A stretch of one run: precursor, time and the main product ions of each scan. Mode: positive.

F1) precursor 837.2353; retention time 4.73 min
peak_mz   INTENSITY
115.0884  23.0
129.1005  22.1
136.0767  27.3
183.1502  32.9
198.1249  22.9
211.1416  33.3
226.1189  100.0
227.1026  38.2
233.1259  24.7
245.1289  25.2
268.1665  32.1
282.1810  21.0
340.1639  32.7
578.3004  26.2

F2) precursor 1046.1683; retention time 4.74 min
peak_mz   INTENSITY
115.0846  28.7
136.0748  81.5
169.0946  33.7
169.1327  32.8
183.1492  34.1
211.1459  56.7
217.1324  29.5
226.1180  100.0
227.1204  35.8
245.1293  42.6
268.1651  38.5
282.1834  46.3
411.2332  33.2
480.3177  28.4

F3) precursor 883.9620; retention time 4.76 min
peak_mz   INTENSITY
136.0741  54.5
183.1479  29.8
211.1449  23.7
226.1202  100.0
227.0998  23.5
268.1635  22.5
318.1407  26.9
340.1620  39.0
344.1986  22.5
367.2318  31.6
410.2393  26.0
453.2496  22.8
473.2346  36.5
566.3325  29.0

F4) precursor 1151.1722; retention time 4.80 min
peak_mz   INTENSITY
183.1486  41.0
211.1437  59.1
226.1170  100.0
245.1298  23.5
268.1639  31.6
340.1652  43.9
344.1967  25.0
367.2358  28.6
410.2407  44.9
453.2404  29.7
578.2991  30.8
584.3052  30.2
584.8068  33.2
889.5385  26.6

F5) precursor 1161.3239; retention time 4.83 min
peak_mz   INTENSITY
183.1498  43.7
211.1453  71.8
217.1338  27.8
226.1185  100.0
245.1270  30.4
268.1654  28.0
340.1619  35.0
344.1957  28.7
367.2319  28.1
410.2362  28.7
453.2471  29.0
473.2370  47.2
566.3277  38.5
619.8206  30.7

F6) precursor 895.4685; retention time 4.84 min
peak_mz   INTENSITY
183.1482  42.4
211.1440  44.6
217.1352  26.5
226.1187  100.0
244.1673  28.4
268.1670  29.7
282.1790  27.6
318.1457  34.9
340.1620  26.6
340.1815  32.9
436.2560  31.6
453.2495  29.5
566.3260  24.9
584.3156  33.5

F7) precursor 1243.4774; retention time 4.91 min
peak_mz   INTENSITY
183.1495  49.5
211.1434  60.8
226.1174  100.0
244.1655  43.4
268.1666  56.1
340.1631  46.0
367.2356  41.2
410.2422  61.6
465.2162  43.7
473.2393  49.0
578.2969  43.1
584.3078  47.8
584.8043  55.6
1167.6128 38.3

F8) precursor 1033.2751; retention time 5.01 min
peak_mz   INTENSITY
110.0698  13.3
115.0883  17.2
120.0797  12.2
169.1310  14.2
183.1484  34.0
204.0882  12.9
211.1437  31.1
217.1338  12.2
226.1181  100.0
257.1214  17.2
323.1717  23.5
327.1660  13.7
436.2574  26.9
507.2278  12.7

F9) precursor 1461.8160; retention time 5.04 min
peak_mz   INTENSITY
211.1474  23.5
226.1188  100.0
323.1719  24.6
408.2594  29.6
436.2595  53.7
437.2618  18.4
440.2462  17.0
453.2437  17.2
475.7849  18.1
511.2873  31.9
598.3047  23.8
624.3743  42.0
697.3651  20.5
1059.6110 20.9

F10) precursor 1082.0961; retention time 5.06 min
peak_mz   INTENSITY
101.0719  26.7
110.0730  28.3
129.1002  25.0
169.1333  24.0
183.1484  70.7
211.1440  50.5
226.1172  100.0
227.1219  23.4
325.1884  29.5
354.1778  36.5
436.2563  50.1
507.2236  23.8
598.3054  26.0
640.3763  37.6

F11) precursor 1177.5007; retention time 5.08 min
peak_mz   INTENSITY
183.1490  36.7
211.1457  21.2
226.1187  100.0
227.1219  14.5
323.1734  19.5
341.1820  37.4
342.1850  15.4
408.2581  17.2
436.2568  26.0
511.2938  15.2
624.3688  13.8
887.4725  13.7
905.4879  16.7
1059.6273 15.9

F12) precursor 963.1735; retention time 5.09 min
peak_mz   INTENSITY
115.0843  13.3
169.0976  13.0
183.1479  28.5
198.1224  19.4
211.1450  30.2
226.1178  100.0
227.1217  13.2
323.1726  20.3
340.1614  19.9
354.1774  18.4
436.2552  13.0
511.2865  14.0
578.2923  13.3
598.3124  14.0

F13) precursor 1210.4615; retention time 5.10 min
peak_mz   INTENSITY
169.1373  18.2
183.1479  50.9
211.1424  56.6
226.1181  100.0
227.1236  21.4
268.1676  17.7
323.1729  26.4
367.2291  14.1
397.2292  15.5
436.2546  39.8
480.3200  18.9
624.3706  18.2
1143.6476 22.6
1144.6444 15.0

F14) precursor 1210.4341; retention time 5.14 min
peak_mz   INTENSITY
169.0987  19.6
198.1221  26.7
211.1452  36.2
226.1168  100.0
268.1644  26.5
323.1696  31.6
339.2009  18.2
354.1829  17.8
367.2386  20.1
436.2551  22.2
453.2457  17.9
578.2861  20.3
624.3670  18.0
1143.6409 17.2

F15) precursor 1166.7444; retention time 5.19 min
peak_mz   INTENSITY
183.1484  65.3
211.1426  47.1
226.1191  100.0
323.1714  34.6
327.1722  32.0
339.2038  30.6
354.1807  25.8
436.2505  38.4
470.2448  26.9
598.3041  35.7
624.3663  24.3
1059.6094 30.9
1060.6113 27.1
1143.6553 36.5

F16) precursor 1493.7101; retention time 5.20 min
peak_mz   INTENSITY
211.1421  29.3
226.1186  91.4
268.1294  61.2
286.1387  46.5
323.1691  28.2
339.2002  28.7
381.2121  65.6
399.2219  43.6
436.2544  100.0
511.2821  26.3
624.3657  40.6
862.4785  28.5
1059.6213 25.5
1293.0454 30.2

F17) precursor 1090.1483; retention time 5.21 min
peak_mz   INTENSITY
183.1479  51.0
211.1439  44.0
226.1184  100.0
268.1299  46.9
286.1404  36.7
323.1732  30.2
327.1649  22.4
354.1753  25.6
381.2133  32.2
399.2224  33.7
436.2556  38.6
470.2426  19.6
511.2890  19.9
624.3723  30.7

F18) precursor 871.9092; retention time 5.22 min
peak_mz   INTENSITY
110.0717  28.1
136.0748  16.7
183.1471  39.6
198.1204  25.7
211.1429  24.2
226.1192  100.0
226.1549  19.4
233.1296  21.4
260.1080  17.4
323.1681  34.9
367.2444  14.4
436.2470  19.4
453.2482  15.3
578.2913  18.8

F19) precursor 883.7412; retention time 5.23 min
peak_mz   INTENSITY
110.0700  35.2
115.0845  18.9
120.0821  23.8
136.0738  20.1
169.1343  21.2
183.1472  50.3
211.1439  58.9
226.1181  100.0
227.1143  23.2
245.1311  29.4
325.1833  33.1
340.1582  18.7
507.2196  18.7
624.3667  18.6

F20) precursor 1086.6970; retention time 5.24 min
peak_mz   INTENSITY
169.1353  19.1
183.1491  52.2
211.1443  49.8
226.1185  100.0
268.1280  57.6
286.1398  39.1
323.1697  29.4
327.1686  18.9
354.1763  25.9
381.2133  38.1
399.2244  26.0
436.2550  35.3
511.2856  24.4
624.3739  28.7

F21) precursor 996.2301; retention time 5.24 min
peak_mz   INTENSITY
169.1317  26.3
183.1482  71.8
211.1439  67.1
226.1185  100.0
268.1306  25.7
286.1399  38.7
323.1713  28.2
354.1777  30.7
381.2128  26.9
453.2482  23.6
511.2850  31.5
598.3008  29.2
624.3721  30.5
697.3668  29.1

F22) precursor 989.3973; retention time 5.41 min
peak_mz   INTENSITY
183.1489  54.8
198.1239  47.9
211.1437  47.0
226.1178  100.0
227.1199  27.2
323.1710  52.2
327.1686  26.3
436.2561  41.5
448.2259  23.4
453.2437  25.8
507.2317  26.2
598.3038  33.3
640.3657  25.3
640.8920  29.7

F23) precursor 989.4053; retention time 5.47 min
peak_mz   INTENSITY
115.0861  17.3
169.1315  16.9
183.1482  33.6
197.1235  19.1
199.1077  20.1
211.1456  40.4
226.1189  100.0
323.1696  24.1
325.1834  20.5
339.1961  24.2
436.2650  16.5
507.2206  17.9
640.3860  24.2
640.8733  20.4

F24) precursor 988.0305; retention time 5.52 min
peak_mz   INTENSITY
120.0808  22.0
183.1493  29.0
197.1275  24.9
198.1232  21.4
211.1434  50.7
226.1181  100.0
323.1762  26.8
339.2084  19.0
452.2849  22.8
507.2204  17.2
511.2958  22.9
598.3049  18.6
640.3751  17.1
903.2443  17.2

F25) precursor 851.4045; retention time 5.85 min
peak_mz   INTENSITY
130.0468  12.3
149.0202  7.0
204.0071  8.8
211.1452  9.9
437.1939  100.0
438.1954  48.6
439.1956  13.4
583.3768  9.2
622.0348  7.1
703.4376  7.1
762.0048  7.7
765.4144  7.6
785.4399  11.0
789.1179  10.9

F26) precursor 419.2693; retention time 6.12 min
peak_mz   INTENSITY
211.0994  13.5
229.1114  14.8
247.1212  52.0
248.1258  6.6
265.1325  100.0
266.1380  5.2
283.1415  11.7

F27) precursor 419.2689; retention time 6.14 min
peak_mz   INTENSITY
155.0101  2.7
158.9295  2.8
205.0061  2.8
211.1038  8.1
212.1062  4.9
229.1088  15.9
233.0378  3.5
247.1215  35.4
248.1236  6.1
265.1324  100.0
266.1328  9.5
269.1316  2.7
283.1432  10.2
397.0313  2.9

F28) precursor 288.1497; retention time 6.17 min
peak_mz   INTENSITY
101.0656  7.3
125.1269  6.4
137.0160  7.3
152.0443  7.7
153.0192  7.7
162.9636  8.0
181.0207  8.0
211.1019  11.0
229.1088  21.9
229.1421  7.7
247.1188  50.4
265.1322  100.0
266.1332  20.5
283.1426  21.2

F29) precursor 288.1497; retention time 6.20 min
peak_mz   INTENSITY
95.0866   14.3
99.0322   6.7
159.1123  8.8
163.9751  7.4
178.9768  7.2
211.0623  6.4
211.0997  14.2
224.9158  6.4
229.1131  19.3
230.1143  11.2
245.0777  6.3
247.0889  10.8
247.1236  58.4
265.1308  100.0

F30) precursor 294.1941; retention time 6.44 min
peak_mz   INTENSITY
95.0863   17.7
116.9853  8.7
119.0821  8.2
130.9999  42.4
149.0129  38.6
167.0215  59.4
193.1181  9.2
223.0523  14.2
239.1325  30.6
257.1412  33.5
258.1461  10.9
273.1361  11.0
275.1510  100.0
276.1609  16.3

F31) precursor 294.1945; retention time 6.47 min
peak_mz   INTENSITY
109.1002  10.9
112.0273  12.3
112.9895  8.1
116.9817  7.5
131.0020  36.6
149.0120  43.3
167.0230  57.5
223.0494  20.4
239.1349  24.3
240.1314  7.1
257.1399  41.1
275.1515  100.0
275.2048  7.3
276.1605  13.1

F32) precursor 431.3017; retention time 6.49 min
peak_mz   INTENSITY
112.0290  13.7
130.9973  11.0
149.0102  12.8
167.0226  39.9
203.1129  22.5
223.0479  61.4
239.1280  26.5
257.1419  22.9
275.1507  100.0
293.1626  42.1
294.1931  12.4
331.1782  53.0
349.1907  38.7
350.1996  12.0

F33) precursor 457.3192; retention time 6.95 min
peak_mz   INTENSITY
239.1321  16.8
240.1364  2.0
257.1414  25.5
258.1447  2.5
275.1528  100.0
276.1562  15.6
277.1860  8.4
293.1633  49.2
294.1666  7.9
311.1747  8.0

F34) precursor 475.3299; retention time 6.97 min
peak_mz   INTENSITY
239.1320  12.5
257.1432  22.9
258.1468  3.5
275.1524  100.0
276.1537  16.3
293.1638  38.5
294.1671  6.0
311.1710  8.6
457.3168  2.6

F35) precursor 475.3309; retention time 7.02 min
peak_mz   INTENSITY
239.1296  13.5
257.1418  20.8
258.1465  4.8
275.1532  100.0
275.1981  3.1
276.1587  9.2
277.1596  2.7
279.1491  2.9
293.1621  46.2
294.1615  5.0
299.1826  2.7
311.1746  3.3
457.3131  2.4
473.3369  3.4

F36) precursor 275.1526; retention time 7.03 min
peak_mz   INTENSITY
110.9857  1.6
113.0344  2.4
125.9826  1.9
128.9860  2.5
146.9950  4.1
175.0373  1.7
205.0454  1.9
239.1332  28.7
240.1347  5.1
257.1404  32.1
258.1472  4.6
259.1796  2.1
261.1230  1.8
275.1537  100.0

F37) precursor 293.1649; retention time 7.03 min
peak_mz   INTENSITY
105.0769  2.5
106.0687  2.4
149.9451  3.1
161.0933  2.2
237.1267  2.3
239.1318  22.1
240.1350  7.7
257.1434  30.8
273.1429  2.8
275.1526  100.0
275.2976  2.9
276.1552  21.0
277.1532  2.6
293.1639  39.6

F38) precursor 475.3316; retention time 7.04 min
peak_mz   INTENSITY
80.9480   2.3
221.9523  3.1
239.1316  22.5
257.1397  27.3
258.1432  2.6
275.1545  100.0
276.1548  24.1
291.1290  6.3
293.1628  43.6
294.1666  7.2
295.1697  3.3
311.1718  5.9
318.9851  2.6
381.1160  2.5

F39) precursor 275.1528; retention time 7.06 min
peak_mz   INTENSITY
115.0038  2.2
128.9918  2.4
133.0181  3.8
145.1036  2.3
146.9948  2.7
165.0592  3.8
221.0891  2.2
223.1554  2.1
233.1148  3.9
239.1316  24.9
240.1349  3.8
257.1435  44.6
258.1518  3.3
275.1530  100.0

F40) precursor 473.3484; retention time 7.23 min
peak_mz   INTENSITY
112.0284  21.8
131.0014  15.2
149.0112  21.6
167.0221  36.3
217.1271  51.7
223.0473  75.6
267.1624  13.4
285.1740  28.3
303.1845  100.0
304.1877  18.3
321.1997  20.9
322.2243  50.7
359.2108  45.7
377.2218  54.8

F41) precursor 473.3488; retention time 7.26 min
peak_mz   INTENSITY
131.0010  34.0
149.0122  27.2
167.0216  35.7
217.1309  24.4
223.0487  85.4
267.1637  24.4
285.1712  23.3
303.1832  100.0
304.1843  12.0
321.1954  24.0
322.2278  18.3
359.2062  25.6
360.2200  10.0
377.2250  28.7

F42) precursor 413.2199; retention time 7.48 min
peak_mz   INTENSITY
183.1125  7.1
184.1100  8.3
184.9468  8.0
203.0300  7.4
229.2019  7.1
267.0852  6.9
274.0111  7.7
293.1779  54.7
311.1892  100.0
312.1965  15.9
328.1908  13.5
329.1971  68.8
355.2187  11.9
367.2207  8.0

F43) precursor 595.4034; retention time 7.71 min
peak_mz   INTENSITY
301.1997  2.3
317.1786  71.5
318.1840  11.2
335.1896  100.0
336.1916  18.3
337.1933  2.2

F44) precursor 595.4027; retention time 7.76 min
peak_mz   INTENSITY
301.1993  2.7
317.1781  49.4
318.1801  16.7
335.1887  100.0
336.1943  19.7
337.2092  2.5
353.1998  3.5

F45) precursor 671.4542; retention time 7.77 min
peak_mz   INTENSITY
228.1312  3.3
317.1782  54.0
318.1877  7.0
323.2055  3.3
335.1896  100.0
336.1962  14.3
336.2300  3.6
337.2038  48.6
338.2047  11.4
355.2137  16.2
375.2262  4.8
399.2975  3.5
449.2454  5.0
669.3182  5.2

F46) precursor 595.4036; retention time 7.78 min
peak_mz   INTENSITY
317.1791  76.7
318.1803  15.5
319.1879  2.3
335.1896  100.0
336.1911  16.5
337.1906  4.4
339.1873  2.2

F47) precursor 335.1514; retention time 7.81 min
peak_mz   INTENSITY
130.9985  14.5
143.0014  16.8
149.0136  13.4
149.0594  21.7
153.9966  22.1
157.0107  16.2
165.0005  19.6
176.9888  13.7
245.0997  11.8
255.0625  11.7
317.1796  100.0
318.1852  31.1
319.1820  11.6
333.1474  11.6

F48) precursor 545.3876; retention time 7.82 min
peak_mz   INTENSITY
119.0025  5.5
192.8567  4.1
194.9394  5.0
235.0931  4.3
245.0704  4.7
317.1792  84.4
318.1777  5.8
319.1961  5.1
335.1887  100.0
336.1981  12.9
337.2091  6.3
338.0404  4.1
456.3012  4.0
528.4769  4.7

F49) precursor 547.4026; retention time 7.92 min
peak_mz   INTENSITY
293.1777  30.4
294.1808  6.5
311.1891  100.0
312.1933  12.4
313.1924  2.3
318.3388  2.1
329.1998  92.2
330.2025  12.9
331.2027  3.0
331.2314  3.1

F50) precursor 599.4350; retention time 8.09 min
peak_mz   INTENSITY
319.1944  28.2
320.1978  5.6
321.2259  2.3
337.2052  100.0
338.2088  21.9
339.2083  3.0
339.2335  2.3
355.2158  24.4
356.2198  4.3

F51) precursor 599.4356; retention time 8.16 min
peak_mz   INTENSITY
319.1941  27.0
320.1994  3.7
321.2277  3.3
337.2044  100.0
338.2080  18.4
355.2153  18.7
356.2179  5.6

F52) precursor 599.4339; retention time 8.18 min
peak_mz   INTENSITY
319.1947  20.3
320.1994  3.5
337.2052  100.0
338.2078  20.5
355.2157  20.4
356.2180  3.1

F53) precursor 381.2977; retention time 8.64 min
peak_mz   INTENSITY
142.9965  45.2
145.0155  23.8
153.0187  40.0
157.0160  45.4
167.0385  26.3
170.9958  52.0
171.0303  29.5
174.9900  29.8
176.9821  31.5
185.0094  39.5
189.0055  100.0
191.0035  30.2
199.0301  26.3
203.0232  45.1

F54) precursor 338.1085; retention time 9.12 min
peak_mz   INTENSITY
84.9358   5.3
122.9744  5.3
170.9923  5.3
175.1048  6.2
214.2298  6.1
218.8715  19.1
230.8992  6.6
256.2647  100.0
257.2718  14.2
298.3126  5.6

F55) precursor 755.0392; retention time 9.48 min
peak_mz   INTENSITY
87.1008   8.3
117.0884  10.9
175.1399  10.2
184.0728  100.0
329.1906  9.0
361.2773  14.3
362.2721  7.5
389.2548  16.8
390.2514  11.1
447.3021  16.9
487.3543  7.2
563.3840  15.9
570.5319  12.8
737.5096  8.0

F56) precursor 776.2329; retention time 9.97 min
peak_mz   INTENSITY
167.0563  15.7
223.0652  38.4
225.0456  17.0
285.0126  25.9
299.0632  65.0
300.0634  15.0
341.0202  16.0
355.0709  100.0
356.0726  34.4
357.0691  14.6
359.0286  44.3
360.0262  12.5
371.1032  26.1
429.0870  18.0

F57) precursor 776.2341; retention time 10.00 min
peak_mz   INTENSITY
223.0649  29.4
225.0415  22.8
285.0104  28.0
299.0637  62.2
300.0588  21.7
301.0581  16.9
355.0709  100.0
356.0711  49.9
357.0685  26.9
359.0286  58.1
360.0287  14.5
371.1018  30.7
373.0807  14.3
429.0912  24.7

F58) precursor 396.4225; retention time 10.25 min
peak_mz   INTENSITY
99.1165   4.5
157.0721  3.9
161.0226  3.7
172.1724  9.8
173.1738  4.0
175.0213  4.1
182.0699  5.0
200.2036  9.2
228.2309  3.9
235.9107  4.0
256.2632  4.1
284.3001  7.4
394.3454  10.5
396.4233  100.0

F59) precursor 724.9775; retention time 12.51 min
peak_mz   INTENSITY
560.9921  7.7
583.0174  7.1
601.9191  8.9
602.0254  17.4
622.0311  14.7
661.9532  9.5
677.9655  7.6
681.9595  12.8
683.9539  26.2
684.9554  7.8
701.9656  100.0
702.9700  17.7
703.9684  49.2
724.9771  7.9

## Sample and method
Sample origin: Homo sapiens
Acquired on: maXis
Extract: methanol-water (4:1)
Material: breast milk
Clinical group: healthy
Method: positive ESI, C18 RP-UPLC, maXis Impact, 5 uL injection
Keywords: breast milk, GNPS, SEED CMI
